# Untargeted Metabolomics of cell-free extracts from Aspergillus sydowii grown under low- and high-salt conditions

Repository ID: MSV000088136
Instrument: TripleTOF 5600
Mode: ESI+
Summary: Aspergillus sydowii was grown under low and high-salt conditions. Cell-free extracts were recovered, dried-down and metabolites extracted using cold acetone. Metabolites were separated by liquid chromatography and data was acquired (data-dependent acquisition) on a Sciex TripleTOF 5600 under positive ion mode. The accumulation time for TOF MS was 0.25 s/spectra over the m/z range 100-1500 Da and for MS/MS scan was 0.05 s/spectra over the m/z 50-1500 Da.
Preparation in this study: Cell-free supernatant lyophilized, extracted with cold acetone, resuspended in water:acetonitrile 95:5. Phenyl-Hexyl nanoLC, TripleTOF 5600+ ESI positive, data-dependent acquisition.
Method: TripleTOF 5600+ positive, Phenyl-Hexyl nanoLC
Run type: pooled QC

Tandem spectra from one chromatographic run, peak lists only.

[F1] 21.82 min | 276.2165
pico 111.048 intens. 9
pico 129.055 intens. 26
pico 185.117 intens. 100
pico 217.159 intens. 11
pico 233.122 intens. 5
pico 235.143 intens. 3
pico 259.194 intens. 35
pico 261.141 intens. 26

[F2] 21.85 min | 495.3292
pico 135.054 intens. 3
pico 217.142 intens. 100
pico 219.155 intens. 63
pico 291.221 intens. 4
pico 441.798 intens. 48

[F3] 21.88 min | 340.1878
pico 133.084 intens. 6
pico 228.100 intens. 7
pico 277.179 intens. 8
pico 281.136 intens. 8
pico 283.139 intens. 9
pico 283.155 intens. 7
pico 284.147 intens. 39
pico 299.079 intens. 5
pico 299.160 intens. 100
pico 323.204 intens. 9

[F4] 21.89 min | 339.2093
pico 227.083 intens. 14
pico 283.146 intens. 100
pico 339.208 intens. 51

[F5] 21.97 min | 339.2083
pico 227.081 intens. 16
pico 251.198 intens. 6
pico 283.147 intens. 100
pico 339.208 intens. 40

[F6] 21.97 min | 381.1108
pico 71.087 intens. 4
pico 177.083 intens. 6
pico 185.096 intens. 33
pico 261.104 intens. 18
pico 335.220 intens. 33
pico 364.330 intens. 17
pico 381.109 intens. 100

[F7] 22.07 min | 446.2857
pico 60.058 intens. 10
pico 147.066 intens. 6
pico 285.247 intens. 5
pico 325.986 intens. 4
pico 341.017 intens. 40
pico 342.020 intens. 100
pico 359.170 intens. 4
pico 405.175 intens. 4
pico 430.090 intens. 23
pico 446.285 intens. 4

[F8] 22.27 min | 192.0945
pico 101.965 intens. 13
pico 127.028 intens. 79
pico 136.033 intens. 49
pico 145.014 intens. 23
pico 145.951 intens. 20
pico 146.968 intens. 26
pico 146.985 intens. 20
pico 151.040 intens. 24
pico 164.066 intens. 25
pico 186.038 intens. 100

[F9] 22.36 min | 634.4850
pico 89.060 intens. 22
pico 133.086 intens. 45
pico 165.090 intens. 13
pico 177.112 intens. 29
pico 209.118 intens. 10
pico 247.207 intens. 33
pico 291.231 intens. 100
pico 335.257 intens. 20
pico 491.289 intens. 23
pico 617.426 intens. 92

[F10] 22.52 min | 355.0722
pico 73.049 intens. 4
pico 107.070 intens. 3
pico 119.083 intens. 6
pico 250.966 intens. 7
pico 254.881 intens. 4
pico 258.863 intens. 2
pico 266.999 intens. 39
pico 272.876 intens. 6
pico 355.068 intens. 100

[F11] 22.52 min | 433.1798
pico 119.086 intens. 100
pico 173.133 intens. 12
pico 255.199 intens. 5
pico 255.213 intens. 4
pico 327.225 intens. 6
pico 327.247 intens. 4
pico 351.110 intens. 7
pico 351.135 intens. 33

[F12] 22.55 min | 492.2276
pico 60.058 intens. 21
pico 205.047 intens. 9
pico 247.101 intens. 4
pico 325.038 intens. 4
pico 367.099 intens. 5
pico 369.102 intens. 24
pico 410.132 intens. 100
pico 410.184 intens. 4
pico 428.137 intens. 20
pico 451.141 intens. 5

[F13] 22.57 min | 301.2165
pico 173.135 intens. 51
pico 185.131 intens. 23
pico 255.215 intens. 100
pico 301.215 intens. 12

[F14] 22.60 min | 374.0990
pico 73.048 intens. 5
pico 267.000 intens. 5
pico 267.997 intens. 13
pico 268.998 intens. 21
pico 269.999 intens. 31
pico 358.072 intens. 100

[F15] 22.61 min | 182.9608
pico 97.970 intens. 22
pico 98.984 intens. 22
pico 105.034 intens. 82
pico 127.016 intens. 55
pico 137.964 intens. 100
pico 138.973 intens. 41
pico 141.937 intens. 56
pico 141.960 intens. 92
pico 155.046 intens. 85
pico 182.961 intens. 60

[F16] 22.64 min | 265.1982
pico 173.013 intens. 9
pico 175.112 intens. 7
pico 217.141 intens. 100
pico 219.040 intens. 11
pico 219.157 intens. 76
pico 237.179 intens. 10
pico 245.178 intens. 25
pico 247.122 intens. 8
pico 247.189 intens. 9
pico 265.196 intens. 31

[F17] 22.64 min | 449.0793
pico 326.966 intens. 100
pico 345.015 intens. 35
pico 367.106 intens. 45
pico 393.166 intens. 11
pico 400.987 intens. 8
pico 408.132 intens. 34
pico 415.035 intens. 94
pico 415.060 intens. 16
pico 426.133 intens. 16
pico 433.080 intens. 9

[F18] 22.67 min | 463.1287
pico 149.044 intens. 12
pico 207.032 intens. 21
pico 223.064 intens. 56
pico 266.999 intens. 10
pico 281.049 intens. 100
pico 297.086 intens. 14
pico 341.007 intens. 13
pico 342.029 intens. 12
pico 355.068 intens. 35
pico 371.107 intens. 16

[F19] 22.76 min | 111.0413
pico 55.058 intens. 10
pico 67.057 intens. 3
pico 69.073 intens. 56
pico 69.997 intens. 13
pico 79.001 intens. 15
pico 83.085 intens. 8
pico 83.998 intens. 19
pico 90.030 intens. 5
pico 93.069 intens. 8
pico 111.044 intens. 100

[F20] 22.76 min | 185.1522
pico 98.962 intens. 6
pico 99.970 intens. 11
pico 114.956 intens. 19
pico 115.965 intens. 7
pico 139.988 intens. 10
pico 140.996 intens. 8
pico 143.959 intens. 100
pico 149.132 intens. 5
pico 167.142 intens. 7
pico 185.154 intens. 12

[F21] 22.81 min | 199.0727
pico 69.072 intens. 21
pico 71.052 intens. 6
pico 111.042 intens. 11
pico 111.117 intens. 100
pico 140.958 intens. 3
pico 157.062 intens. 7
pico 157.975 intens. 10
pico 158.036 intens. 3
pico 171.080 intens. 4

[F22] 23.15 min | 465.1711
pico 260.108 intens. 5
pico 337.107 intens. 6
pico 343.019 intens. 4
pico 365.150 intens. 7
pico 383.118 intens. 21
pico 385.285 intens. 7
pico 385.311 intens. 6
pico 424.147 intens. 100
pico 442.144 intens. 6
pico 442.159 intens. 12

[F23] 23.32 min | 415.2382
pico 295.194 intens. 100
pico 313.204 intens. 6
pico 313.269 intens. 3
pico 326.962 intens. 3
pico 351.216 intens. 5
pico 369.230 intens. 26
pico 387.253 intens. 3
pico 415.234 intens. 45

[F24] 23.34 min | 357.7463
pico 145.973 intens. 16
pico 238.030 intens. 19
pico 239.015 intens. 12
pico 239.235 intens. 23
pico 239.254 intens. 17
pico 269.996 intens. 13
pico 310.169 intens. 100
pico 311.165 intens. 44
pico 311.177 intens. 16
pico 313.266 intens. 35

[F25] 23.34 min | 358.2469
pico 57.073 intens. 15
pico 71.092 intens. 31
pico 238.021 intens. 33
pico 239.027 intens. 36
pico 239.234 intens. 41
pico 310.172 intens. 42
pico 311.148 intens. 23
pico 311.158 intens. 81
pico 311.182 intens. 78
pico 313.276 intens. 100

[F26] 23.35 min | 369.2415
pico 119.086 intens. 100
pico 295.206 intens. 25
pico 369.242 intens. 49

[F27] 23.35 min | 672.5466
pico 223.155 intens. 22
pico 279.216 intens. 11
pico 313.274 intens. 10
pico 342.272 intens. 100
pico 342.773 intens. 36
pico 353.250 intens. 10
pico 371.264 intens. 65
pico 372.270 intens. 11
pico 427.289 intens. 8
pico 445.302 intens. 16

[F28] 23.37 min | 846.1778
pico 231.144 intens. 8
pico 350.260 intens. 100
pico 350.762 intens. 73
pico 351.260 intens. 14
pico 515.895 intens. 3

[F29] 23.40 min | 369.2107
pico 119.086 intens. 100
pico 295.190 intens. 19
pico 351.279 intens. 3
pico 351.289 intens. 6

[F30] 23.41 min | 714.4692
pico 308.146 intens. 10
pico 310.161 intens. 87
pico 311.170 intens. 32
pico 313.275 intens. 100
pico 384.201 intens. 26
pico 402.209 intens. 30
pico 566.386 intens. 10
pico 567.417 intens. 20
pico 623.430 intens. 43
pico 640.436 intens. 61

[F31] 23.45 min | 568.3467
pico 124.111 intens. 6
pico 138.128 intens. 5
pico 195.141 intens. 4
pico 256.159 intens. 8
pico 270.169 intens. 15
pico 281.166 intens. 6
pico 314.191 intens. 5
pico 354.228 intens. 75
pico 436.307 intens. 5
pico 568.347 intens. 100

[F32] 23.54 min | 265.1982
pico 175.114 intens. 17
pico 177.092 intens. 11
pico 203.073 intens. 11
pico 217.140 intens. 78
pico 219.156 intens. 100
pico 245.170 intens. 19
pico 247.117 intens. 13
pico 247.182 intens. 10
pico 247.198 intens. 13
pico 247.250 intens. 11

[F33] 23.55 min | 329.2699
pico 83.090 intens. 20
pico 98.986 intens. 30
pico 137.128 intens. 22
pico 174.993 intens. 27
pico 229.213 intens. 23
pico 237.222 intens. 33
pico 241.168 intens. 26
pico 255.232 intens. 28
pico 271.271 intens. 100
pico 311.267 intens. 91

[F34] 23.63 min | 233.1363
pico 75.027 intens. 6
pico 128.948 intens. 6
pico 141.954 intens. 9
pico 147.984 intens. 4
pico 187.007 intens. 6
pico 187.031 intens. 11
pico 191.940 intens. 8
pico 191.976 intens. 8
pico 191.991 intens. 8
pico 233.134 intens. 100

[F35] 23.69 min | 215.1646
pico 109.099 intens. 9
pico 127.111 intens. 100
pico 141.004 intens. 7
pico 142.004 intens. 10
pico 156.983 intens. 7
pico 157.043 intens. 7
pico 158.030 intens. 13
pico 159.027 intens. 8
pico 197.144 intens. 20
pico 197.192 intens. 10

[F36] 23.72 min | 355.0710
pico 73.048 intens. 4
pico 254.870 intens. 8
pico 258.863 intens. 2
pico 266.999 intens. 38
pico 272.875 intens. 3
pico 281.052 intens. 2
pico 285.004 intens. 3
pico 295.893 intens. 3
pico 327.190 intens. 2
pico 355.073 intens. 100

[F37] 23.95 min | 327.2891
pico 98.986 intens. 8
pico 174.991 intens. 16
pico 239.162 intens. 25
pico 251.001 intens. 10
pico 271.271 intens. 4
pico 281.051 intens. 8
pico 309.142 intens. 5
pico 309.217 intens. 3
pico 309.276 intens. 3
pico 327.288 intens. 100

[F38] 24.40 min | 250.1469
pico 130.075 intens. 20
pico 161.102 intens. 22
pico 162.099 intens. 20
pico 162.112 intens. 14
pico 162.980 intens. 14
pico 191.992 intens. 100
pico 203.999 intens. 15
pico 208.085 intens. 41
pico 214.116 intens. 16
pico 232.111 intens. 16

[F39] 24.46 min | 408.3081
pico 81.024 intens. 16
pico 94.029 intens. 5
pico 178.117 intens. 16
pico 206.154 intens. 18
pico 220.162 intens. 6
pico 221.177 intens. 50
pico 248.159 intens. 15
pico 250.174 intens. 100
pico 266.175 intens. 19
pico 406.297 intens. 13

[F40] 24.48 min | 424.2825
pico 222.130 intens. 31
pico 237.153 intens. 60
pico 239.149 intens. 14
pico 247.159 intens. 15
pico 266.152 intens. 37
pico 295.197 intens. 100
pico 378.794 intens. 18
pico 379.300 intens. 17
pico 380.284 intens. 31
pico 383.118 intens. 18

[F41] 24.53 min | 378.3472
pico 131.001 intens. 8
pico 223.049 intens. 19
pico 245.160 intens. 67
pico 267.268 intens. 7
pico 269.276 intens. 12
pico 323.225 intens. 100
pico 341.235 intens. 6
pico 341.305 intens. 21
pico 343.313 intens. 67
pico 361.322 intens. 6

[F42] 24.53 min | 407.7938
pico 221.173 intens. 14
pico 241.020 intens. 27
pico 250.184 intens. 33
pico 266.173 intens. 23
pico 267.264 intens. 17
pico 323.220 intens. 19
pico 341.305 intens. 54
pico 378.286 intens. 14
pico 378.794 intens. 100
pico 387.283 intens. 19

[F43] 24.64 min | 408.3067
pico 81.020 intens. 15
pico 164.103 intens. 9
pico 178.119 intens. 11
pico 206.151 intens. 13
pico 221.176 intens. 48
pico 250.178 intens. 100
pico 266.172 intens. 20
pico 362.303 intens. 15
pico 378.788 intens. 8
pico 379.291 intens. 9

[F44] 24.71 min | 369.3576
pico 60.057 intens. 52
pico 175.147 intens. 11
pico 236.054 intens. 14
pico 281.048 intens. 15
pico 293.294 intens. 12
pico 310.309 intens. 100
pico 311.312 intens. 28
pico 323.230 intens. 21
pico 333.279 intens. 27
pico 351.324 intens. 11

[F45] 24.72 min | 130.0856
pico 61.031 intens. 33
pico 89.062 intens. 100

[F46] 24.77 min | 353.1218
pico 59.991 intens. 4
pico 116.053 intens. 24
pico 172.116 intens. 100
pico 204.085 intens. 36
pico 204.106 intens. 3
pico 295.193 intens. 5
pico 335.288 intens. 15

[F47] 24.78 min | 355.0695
pico 116.054 intens. 7
pico 172.114 intens. 20
pico 174.108 intens. 6
pico 204.088 intens. 6
pico 254.865 intens. 10
pico 266.985 intens. 7
pico 267.000 intens. 25
pico 272.878 intens. 6
pico 281.048 intens. 5
pico 355.072 intens. 100

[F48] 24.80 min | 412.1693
pico 60.058 intens. 100
pico 116.058 intens. 8
pico 172.111 intens. 39
pico 279.214 intens. 26
pico 282.992 intens. 4
pico 313.169 intens. 14
pico 320.253 intens. 33
pico 376.333 intens. 20
pico 395.269 intens. 15

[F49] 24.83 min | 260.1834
pico 149.085 intens. 10
pico 173.015 intens. 41
pico 190.130 intens. 27
pico 204.141 intens. 15
pico 214.037 intens. 13
pico 217.142 intens. 100
pico 219.156 intens. 98
pico 225.181 intens. 7
pico 242.054 intens. 13
pico 260.186 intens. 53

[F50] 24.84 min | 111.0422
pico 55.057 intens. 6
pico 69.072 intens. 49
pico 69.997 intens. 5
pico 79.003 intens. 3
pico 83.053 intens. 5
pico 83.996 intens. 5
pico 90.028 intens. 3
pico 111.043 intens. 100

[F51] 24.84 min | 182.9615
pico 97.971 intens. 18
pico 98.983 intens. 14
pico 105.037 intens. 49
pico 127.015 intens. 12
pico 137.961 intens. 51
pico 137.971 intens. 28
pico 138.974 intens. 35
pico 141.935 intens. 46
pico 155.047 intens. 100
pico 182.960 intens. 28

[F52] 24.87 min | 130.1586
pico 61.031 intens. 30
pico 89.060 intens. 100
pico 130.159 intens. 43

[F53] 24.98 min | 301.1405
pico 113.057 intens. 6
pico 190.134 intens. 7
pico 213.222 intens. 16
pico 301.136 intens. 100

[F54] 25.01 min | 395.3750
pico 60.058 intens. 25
pico 158.996 intens. 5
pico 185.011 intens. 13
pico 213.045 intens. 6
pico 285.139 intens. 7
pico 313.166 intens. 100
pico 331.176 intens. 8
pico 354.195 intens. 8
pico 359.300 intens. 19
pico 377.357 intens. 8

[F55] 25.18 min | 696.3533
pico 60.059 intens. 25
pico 525.164 intens. 15
pico 525.202 intens. 16
pico 526.177 intens. 13
pico 581.244 intens. 100
pico 582.246 intens. 80
pico 637.293 intens. 54
pico 637.326 intens. 9
pico 638.297 intens. 44
pico 638.319 intens. 27

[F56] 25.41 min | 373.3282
pico 73.048 intens. 6
pico 266.998 intens. 10
pico 268.000 intens. 9
pico 268.997 intens. 42
pico 283.047 intens. 5
pico 287.007 intens. 4
pico 357.067 intens. 100

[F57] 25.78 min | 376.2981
pico 269.993 intens. 8
pico 272.000 intens. 19
pico 323.017 intens. 100
pico 341.029 intens. 11
pico 341.303 intens. 34
pico 358.064 intens. 6
pico 358.122 intens. 4
pico 359.334 intens. 13
pico 360.059 intens. 15
pico 360.074 intens. 7

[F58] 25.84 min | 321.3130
pico 111.079 intens. 2
pico 111.115 intens. 5
pico 123.118 intens. 2
pico 135.119 intens. 4
pico 149.022 intens. 3
pico 163.141 intens. 5
pico 233.185 intens. 19
pico 234.042 intens. 4
pico 303.296 intens. 10
pico 321.314 intens. 100

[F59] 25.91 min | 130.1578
pico 61.031 intens. 32
pico 89.060 intens. 100
pico 130.158 intens. 58

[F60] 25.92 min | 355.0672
pico 73.050 intens. 71
pico 172.112 intens. 43
pico 254.867 intens. 35
pico 266.992 intens. 100
pico 267.015 intens. 23
pico 303.297 intens. 12
pico 319.255 intens. 25
pico 338.341 intens. 13

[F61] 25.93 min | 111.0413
pico 55.056 intens. 9
pico 55.061 intens. 4
pico 69.073 intens. 83
pico 69.994 intens. 9
pico 79.001 intens. 5
pico 83.053 intens. 8
pico 91.057 intens. 7
pico 93.076 intens. 8
pico 111.044 intens. 100

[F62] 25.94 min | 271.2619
pico 173.132 intens. 4
pico 217.194 intens. 8
pico 225.178 intens. 5
pico 229.213 intens. 29
pico 229.993 intens. 4
pico 235.177 intens. 11
pico 235.205 intens. 4
pico 253.184 intens. 8
pico 253.215 intens. 13
pico 271.263 intens. 100

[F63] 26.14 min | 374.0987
pico 73.050 intens. 5
pico 267.002 intens. 3
pico 268.000 intens. 16
pico 268.992 intens. 14
pico 269.009 intens. 4
pico 269.996 intens. 26
pico 342.033 intens. 4
pico 356.064 intens. 4
pico 357.083 intens. 4
pico 358.069 intens. 100

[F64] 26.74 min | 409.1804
pico 116.053 intens. 19
pico 172.116 intens. 100
pico 204.086 intens. 25
pico 391.358 intens. 3

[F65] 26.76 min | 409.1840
pico 57.074 intens. 4
pico 116.053 intens. 21
pico 172.116 intens. 100
pico 204.089 intens. 25
pico 391.350 intens. 4

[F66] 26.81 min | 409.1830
pico 116.053 intens. 19
pico 172.115 intens. 100
pico 204.087 intens. 26
pico 409.186 intens. 6

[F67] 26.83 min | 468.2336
pico 60.058 intens. 100
pico 172.114 intens. 60
pico 172.128 intens. 18
pico 283.174 intens. 15
pico 321.219 intens. 16
pico 339.192 intens. 19
pico 413.797 intens. 39
pico 414.795 intens. 23
pico 433.417 intens. 14
pico 466.184 intens. 19

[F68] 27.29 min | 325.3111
pico 135.116 intens. 17
pico 149.136 intens. 12
pico 177.167 intens. 13
pico 191.176 intens. 19
pico 199.169 intens. 15
pico 247.242 intens. 100
pico 265.247 intens. 81
pico 283.259 intens. 82
pico 307.261 intens. 23
pico 325.307 intens. 74

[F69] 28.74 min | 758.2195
pico 147.065 intens. 12
pico 207.032 intens. 9
pico 221.084 intens. 25
pico 281.051 intens. 100
pico 326.969 intens. 12
pico 341.018 intens. 59
pico 355.070 intens. 32
pico 415.035 intens. 41
pico 429.086 intens. 28
pico 503.112 intens. 13

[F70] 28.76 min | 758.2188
pico 147.064 intens. 11
pico 207.034 intens. 9
pico 221.084 intens. 26
pico 281.050 intens. 100
pico 326.964 intens. 13
pico 341.017 intens. 64
pico 355.068 intens. 28
pico 415.035 intens. 39
pico 429.090 intens. 29
pico 503.103 intens. 18
